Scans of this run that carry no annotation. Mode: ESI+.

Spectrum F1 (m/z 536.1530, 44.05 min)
peak(147.065, 29)
peak(149.045, 37)
peak(167.057, 27)
peak(239.097, 19)
peak(281.051, 41)
peak(299.063, 100)
peak(300.064, 26)
peak(344.977, 20)
peak(359.031, 19)
peak(415.040, 33)

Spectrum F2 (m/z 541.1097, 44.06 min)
peak(149.045, 44)
peak(150.047, 43)
peak(284.047, 46)
peak(299.064, 57)
peak(300.061, 43)
peak(301.063, 100)
peak(302.061, 66)
peak(346.973, 45)
peak(417.033, 60)
peak(418.038, 46)

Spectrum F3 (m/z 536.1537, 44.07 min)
peak(147.066, 14)
peak(149.046, 28)
peak(167.056, 20)
peak(239.097, 17)
peak(281.052, 42)
peak(299.062, 100)
peak(300.063, 34)
peak(344.980, 17)
peak(359.027, 14)
peak(415.037, 27)

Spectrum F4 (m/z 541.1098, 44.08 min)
peak(149.048, 52)
peak(198.963, 36)
peak(281.050, 55)
peak(283.049, 55)
peak(299.064, 100)
peak(301.063, 82)
peak(417.028, 40)

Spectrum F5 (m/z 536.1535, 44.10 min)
peak(149.045, 35)
peak(167.054, 19)
peak(281.052, 35)
peak(282.055, 16)
peak(299.062, 100)
peak(300.065, 23)
peak(344.978, 26)
peak(345.977, 16)
peak(359.027, 23)
peak(415.040, 26)

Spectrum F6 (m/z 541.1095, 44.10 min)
peak(135.002, 49)
peak(149.045, 100)
peak(151.041, 69)
peak(167.057, 55)
peak(168.060, 46)
peak(223.070, 50)
peak(299.061, 67)
peak(300.064, 53)
peak(301.060, 62)
peak(539.215, 59)

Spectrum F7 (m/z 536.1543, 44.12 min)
peak(147.067, 23)
peak(149.045, 60)
peak(167.057, 27)
peak(281.053, 36)
peak(299.063, 100)
peak(300.064, 40)
peak(301.061, 22)
peak(344.977, 25)
peak(359.030, 29)
peak(415.039, 19)

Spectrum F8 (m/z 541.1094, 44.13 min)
peak(135.003, 40)
peak(147.070, 62)
peak(149.046, 65)
peak(150.046, 28)
peak(174.942, 31)
peak(240.107, 31)
peak(283.052, 35)
peak(299.063, 55)
peak(301.063, 100)
peak(346.975, 39)

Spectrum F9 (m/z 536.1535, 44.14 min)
peak(147.069, 18)
peak(149.045, 36)
peak(167.057, 26)
peak(223.066, 15)
peak(281.054, 33)
peak(282.055, 15)
peak(299.064, 100)
peak(300.062, 25)
peak(359.031, 13)
peak(415.039, 28)

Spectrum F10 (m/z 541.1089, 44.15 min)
peak(135.003, 64)
peak(149.049, 72)
peak(223.080, 41)
peak(281.060, 57)
peak(299.064, 68)
peak(300.062, 76)
peak(301.064, 100)
peak(302.058, 66)
peak(417.036, 53)
peak(418.037, 54)

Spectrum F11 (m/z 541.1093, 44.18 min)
peak(135.001, 41)
peak(167.059, 43)
peak(168.052, 78)
peak(281.052, 58)
peak(283.047, 45)
peak(299.064, 68)
peak(300.065, 45)
peak(301.058, 100)
peak(417.029, 43)
peak(539.406, 35)

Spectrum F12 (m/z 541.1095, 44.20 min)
peak(135.004, 42)
peak(150.045, 32)
peak(167.058, 29)
peak(281.056, 60)
peak(283.054, 39)
peak(285.052, 44)
peak(299.062, 37)
peak(300.060, 36)
peak(301.061, 100)
peak(346.976, 32)

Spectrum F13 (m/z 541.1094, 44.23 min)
peak(129.990, 69)
peak(149.044, 71)
peak(221.085, 62)
peak(223.061, 60)
peak(283.050, 62)
peak(285.046, 55)
peak(299.061, 96)
peak(301.059, 100)
peak(417.038, 55)
peak(418.037, 60)

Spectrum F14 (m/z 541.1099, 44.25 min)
peak(150.051, 60)
peak(168.055, 73)
peak(239.095, 73)
peak(281.056, 100)
peak(284.059, 69)
peak(301.064, 98)
peak(346.979, 80)
peak(360.036, 78)
peak(417.036, 64)
peak(539.258, 69)

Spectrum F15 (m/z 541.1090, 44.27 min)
peak(135.003, 60)
peak(149.045, 60)
peak(151.049, 53)
peak(200.960, 70)
peak(227.039, 54)
peak(281.049, 49)
peak(299.062, 70)
peak(300.063, 100)
peak(301.058, 51)
peak(346.975, 58)

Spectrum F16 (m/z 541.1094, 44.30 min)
peak(148.067, 50)
peak(149.047, 87)
peak(281.053, 56)
peak(283.045, 79)
peak(299.060, 100)
peak(300.061, 80)
peak(301.059, 73)
peak(346.976, 44)
peak(360.031, 54)
peak(503.390, 56)

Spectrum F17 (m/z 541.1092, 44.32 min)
peak(130.989, 47)
peak(135.003, 74)
peak(149.048, 87)
peak(151.046, 64)
peak(153.047, 49)
peak(283.043, 100)
peak(300.060, 64)
peak(419.041, 66)
peak(498.280, 51)
peak(531.552, 51)

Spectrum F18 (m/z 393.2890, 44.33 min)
peak(184.074, 100)
peak(247.139, 74)
peak(281.165, 67)
peak(282.173, 63)
peak(371.215, 78)
peak(391.187, 89)

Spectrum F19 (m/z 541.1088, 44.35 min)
peak(135.004, 100)
peak(149.041, 49)
peak(151.039, 80)
peak(231.215, 38)
peak(265.103, 38)
peak(270.975, 58)
peak(299.058, 62)
peak(301.060, 60)
peak(417.025, 64)
peak(503.447, 42)

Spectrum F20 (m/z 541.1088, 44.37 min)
peak(134.999, 59)
peak(150.041, 43)
peak(167.053, 45)
peak(181.085, 53)
peak(210.031, 59)
peak(281.051, 61)
peak(283.047, 100)
peak(299.060, 61)
peak(301.062, 84)
peak(328.960, 45)

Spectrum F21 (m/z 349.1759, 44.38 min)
peak(147.995, 88)
peak(181.117, 100)
peak(283.155, 79)
peak(347.161, 58)

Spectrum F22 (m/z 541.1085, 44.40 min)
peak(149.064, 81)
peak(191.096, 59)
peak(210.140, 63)
peak(281.051, 78)
peak(282.055, 69)
peak(299.063, 100)
peak(301.063, 84)
peak(302.061, 66)
peak(305.067, 66)
peak(361.008, 66)

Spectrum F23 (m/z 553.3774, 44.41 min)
peak(263.198, 9)
peak(282.219, 6)
peak(301.210, 26)
peak(313.181, 100)
peak(314.184, 11)
peak(315.183, 8)
peak(385.256, 6)
peak(421.351, 6)
peak(550.625, 10)
peak(551.633, 8)

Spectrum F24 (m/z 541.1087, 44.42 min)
peak(133.013, 55)
peak(147.061, 100)
peak(188.027, 43)
peak(191.181, 47)
peak(203.130, 51)
peak(222.101, 55)
peak(275.106, 41)
peak(299.067, 76)
peak(329.962, 53)
peak(388.092, 53)

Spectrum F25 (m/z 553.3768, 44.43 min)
peak(198.943, 8)
peak(263.198, 22)
peak(301.211, 35)
peak(313.181, 100)
peak(314.183, 42)
peak(315.179, 8)
peak(348.994, 8)
peak(550.623, 11)
peak(551.346, 10)
peak(551.640, 15)

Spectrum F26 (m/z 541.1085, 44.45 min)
peak(149.060, 70)
peak(158.075, 64)
peak(197.980, 58)
peak(270.980, 67)
peak(282.053, 64)
peak(283.041, 100)
peak(299.306, 61)
peak(346.962, 58)
peak(431.092, 61)
peak(538.615, 85)

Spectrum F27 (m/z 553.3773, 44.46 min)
peak(142.941, 6)
peak(163.073, 5)
peak(263.200, 17)
peak(264.207, 7)
peak(301.213, 32)
peak(313.181, 100)
peak(314.185, 13)
peak(314.242, 5)
peak(315.182, 13)
peak(550.637, 10)

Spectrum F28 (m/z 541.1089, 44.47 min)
peak(135.003, 100)
peak(147.066, 54)
peak(149.047, 41)
peak(226.949, 49)
peak(283.043, 54)
peak(299.055, 90)
peak(300.058, 76)
peak(443.332, 46)
peak(538.329, 46)
peak(539.439, 54)

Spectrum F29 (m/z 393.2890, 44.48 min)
peak(149.019, 61)
peak(261.124, 61)
peak(391.188, 100)

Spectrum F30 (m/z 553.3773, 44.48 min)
peak(127.151, 8)
peak(163.035, 8)
peak(264.201, 11)
peak(301.209, 34)
peak(313.180, 100)
peak(314.183, 27)
peak(315.183, 21)
peak(550.630, 18)
peak(551.345, 8)
peak(551.630, 15)

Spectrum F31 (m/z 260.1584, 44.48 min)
peak(147.067, 20)
peak(149.069, 6)
peak(172.074, 8)
peak(175.064, 100)
peak(176.069, 11)
peak(178.064, 7)
peak(186.053, 13)
peak(187.061, 6)
peak(188.069, 12)
peak(202.088, 6)

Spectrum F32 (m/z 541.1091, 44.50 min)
peak(129.988, 64)
peak(132.984, 73)
peak(134.961, 61)
peak(135.006, 70)
peak(299.069, 61)
peak(301.060, 61)
peak(301.211, 64)
peak(401.294, 100)
peak(417.046, 61)
peak(538.320, 61)

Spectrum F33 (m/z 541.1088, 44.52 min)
peak(135.005, 100)
peak(177.092, 59)
peak(261.133, 56)
peak(281.048, 71)
peak(300.064, 56)
peak(301.219, 79)
peak(337.122, 79)
peak(497.382, 65)
peak(512.916, 71)
peak(538.882, 88)

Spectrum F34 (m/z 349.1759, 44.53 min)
peak(292.163, 100)

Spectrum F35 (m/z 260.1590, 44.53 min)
peak(104.049, 7)
peak(131.071, 7)
peak(146.063, 8)
peak(147.069, 15)
peak(175.064, 100)
peak(176.069, 7)
peak(177.073, 12)
peak(188.071, 26)
peak(189.080, 11)
peak(190.092, 9)

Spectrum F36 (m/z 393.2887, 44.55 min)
peak(120.990, 73)
peak(149.024, 85)
peak(199.058, 85)
peak(239.236, 77)
peak(255.108, 73)
peak(280.235, 88)
peak(282.166, 73)
peak(391.196, 100)

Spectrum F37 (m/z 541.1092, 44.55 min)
peak(132.102, 51)
peak(132.990, 56)
peak(135.001, 100)
peak(167.057, 63)
peak(221.118, 51)
peak(256.947, 63)
peak(265.962, 49)
peak(300.063, 68)
peak(302.060, 71)
peak(539.198, 59)

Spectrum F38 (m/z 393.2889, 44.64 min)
peak(245.105, 100)
peak(281.168, 62)
peak(321.180, 90)

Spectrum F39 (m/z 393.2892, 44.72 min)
peak(142.944, 44)
peak(151.035, 40)
peak(158.963, 67)
peak(281.172, 73)
peak(327.233, 100)
peak(391.193, 35)

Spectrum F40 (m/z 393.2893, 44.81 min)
peak(149.024, 79)
peak(253.133, 100)
peak(281.170, 67)
peak(327.231, 71)
peak(383.135, 88)

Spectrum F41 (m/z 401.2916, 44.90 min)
peak(90.974, 54)
peak(107.085, 56)
peak(129.991, 100)
peak(283.261, 90)
peak(311.138, 56)
peak(311.275, 63)
peak(311.300, 49)
peak(340.360, 56)
peak(399.303, 68)
peak(399.392, 49)

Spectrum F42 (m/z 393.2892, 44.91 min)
peak(119.000, 48)
peak(165.052, 43)
peak(281.179, 100)
peak(319.158, 50)
peak(327.220, 57)
peak(347.196, 45)
peak(349.188, 50)
peak(391.158, 43)
peak(391.214, 48)

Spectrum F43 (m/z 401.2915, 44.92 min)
peak(129.989, 100)
peak(132.988, 36)
peak(149.137, 50)
peak(184.075, 32)
peak(283.265, 41)
peak(311.296, 36)
peak(340.284, 34)
peak(340.366, 57)
peak(399.252, 39)
peak(399.308, 68)

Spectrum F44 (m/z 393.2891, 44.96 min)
peak(149.025, 100)
peak(254.162, 62)
peak(281.167, 78)
peak(349.220, 69)

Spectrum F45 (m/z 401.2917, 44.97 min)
peak(118.997, 76)
peak(125.132, 76)
peak(129.985, 56)
peak(184.070, 52)
peak(251.115, 88)
peak(265.958, 76)
peak(283.261, 84)
peak(311.294, 88)
peak(340.356, 100)
peak(399.300, 64)

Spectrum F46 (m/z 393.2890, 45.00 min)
peak(124.014, 100)
peak(165.083, 90)
peak(184.075, 90)
peak(221.118, 90)
peak(259.042, 90)
peak(391.190, 76)

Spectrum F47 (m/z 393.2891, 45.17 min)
peak(149.027, 98)
peak(281.218, 44)
peak(391.192, 100)
peak(393.291, 44)

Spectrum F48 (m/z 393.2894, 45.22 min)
peak(132.081, 90)
peak(149.026, 95)
peak(202.012, 90)
peak(298.275, 100)
peak(391.191, 62)

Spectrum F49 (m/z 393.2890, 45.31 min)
peak(120.995, 74)
peak(149.024, 77)
peak(150.032, 61)
peak(255.201, 77)
peak(257.096, 71)
peak(281.179, 100)
peak(326.309, 74)
peak(373.177, 61)

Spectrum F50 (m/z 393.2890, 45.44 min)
peak(231.140, 100)
peak(305.155, 73)
peak(325.160, 73)
peak(360.144, 81)
peak(391.199, 69)

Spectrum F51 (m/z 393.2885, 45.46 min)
peak(149.026, 36)
peak(207.057, 38)
peak(391.194, 100)

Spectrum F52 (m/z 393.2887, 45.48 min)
peak(120.986, 50)
peak(281.180, 45)
peak(391.192, 100)

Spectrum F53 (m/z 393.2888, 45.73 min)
peak(173.129, 57)
peak(184.076, 100)
peak(221.106, 54)
peak(274.075, 51)
peak(319.309, 51)
peak(391.200, 81)

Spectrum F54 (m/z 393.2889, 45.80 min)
peak(121.060, 44)
peak(149.022, 100)
peak(165.057, 42)
peak(184.073, 69)
peak(201.049, 37)
peak(336.293, 37)
peak(391.188, 56)

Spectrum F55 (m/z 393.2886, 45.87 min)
peak(150.044, 100)
peak(154.949, 96)
peak(167.037, 83)
peak(281.173, 71)

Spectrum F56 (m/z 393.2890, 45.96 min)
peak(120.990, 100)
peak(184.065, 91)
peak(391.189, 82)

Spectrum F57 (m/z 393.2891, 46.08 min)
peak(149.026, 100)
peak(176.141, 70)
peak(215.093, 74)
peak(277.188, 74)
peak(325.171, 74)
peak(391.202, 52)

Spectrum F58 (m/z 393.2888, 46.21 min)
peak(264.275, 95)
peak(281.174, 100)
peak(393.291, 100)

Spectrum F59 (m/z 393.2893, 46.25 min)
peak(120.001, 79)
peak(142.116, 54)
peak(150.024, 74)
peak(184.074, 100)
peak(391.190, 41)

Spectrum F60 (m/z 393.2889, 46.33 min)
peak(109.100, 96)
peak(149.024, 75)
peak(155.017, 92)
peak(165.085, 100)
peak(223.151, 83)
peak(391.197, 75)

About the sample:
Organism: Pseudomonas aeruginosa
Acquired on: maXis
Preparation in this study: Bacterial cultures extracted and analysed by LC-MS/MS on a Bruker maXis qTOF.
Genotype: wild type
Strain: PAO1
Treatment: phenazine-1-carboxamide
Dataset: Paeruginosa PAO1 - PhzF2 metabolomics
Accession: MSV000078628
